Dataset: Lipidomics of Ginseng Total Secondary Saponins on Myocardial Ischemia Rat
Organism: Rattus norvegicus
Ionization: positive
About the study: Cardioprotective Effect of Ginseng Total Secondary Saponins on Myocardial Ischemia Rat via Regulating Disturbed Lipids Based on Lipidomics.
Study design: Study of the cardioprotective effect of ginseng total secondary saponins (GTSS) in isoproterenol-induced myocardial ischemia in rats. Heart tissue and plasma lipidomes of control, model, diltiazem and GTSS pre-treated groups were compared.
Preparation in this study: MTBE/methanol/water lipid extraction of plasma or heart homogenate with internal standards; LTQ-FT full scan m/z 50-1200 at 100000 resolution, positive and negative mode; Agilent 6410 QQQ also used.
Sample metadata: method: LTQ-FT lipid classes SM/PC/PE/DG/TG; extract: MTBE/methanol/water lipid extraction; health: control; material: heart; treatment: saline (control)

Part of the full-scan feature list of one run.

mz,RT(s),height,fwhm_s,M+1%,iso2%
813.689,844,2.0e4,9,-,-
813.723,847,1.7e4,6,-,-
814.577,848,7.6e4,13,-,-
819.617,848,2.8e4,10,-,-
701.493,850,7.0e4,19,-,-
837.710,850,6.5e4,5,44,-
858.640,851,1.6e4,5,-,-
892.738,853,1.0e4,7,-,-
888.765,854,1.7e4,8,-,-
718.537,854,1.4e4,15,-,-
889.767,857,8.6e3,8,-,-
968.770,860,1.4e4,7,-,-
758.567,862,8.9e3,10,-,-
964.900,863,1.7e4,14,61,-
533.526,864,1.4e4,5,-,-
982.783,864,7.4e3,6,-,-
790.691,867,2.8e4,6,62,-
764.676,867,2.7e4,8,47,-
738.659,867,1.7e4,7,-,-
782.568,867,7.8e3,10,-,-
816.707,868,3.6e4,7,60,-
842.722,868,3.4e4,9,-,-
944.770,868,2.4e4,8,49,-
918.754,868,1.8e4,11,46,-
810.599,868,1.7e4,4,-,-
739.663,868,1.3e4,6,-,-
889.667,870,1.4e4,9,60,-
894.754,871,1.7e5,7,56,21
868.738,871,6.0e4,9,51,18
843.726,871,2.1e4,8,-,-
863.650,871,9.2e3,9,-,-
927.661,871,8.2e3,19,-,-
915.683,872,3.2e4,8,54,-
899.709,872,2.3e4,6,68,-
890.781,875,9.7e3,10,-,-
885.672,881,4.9e4,7,74,-
864.694,882,3.2e4,6,-,-
440.358,882,1.3e4,5,-,-
880.717,882,6.0e5,7,62,22
901.646,882,7.4e4,7,66,20
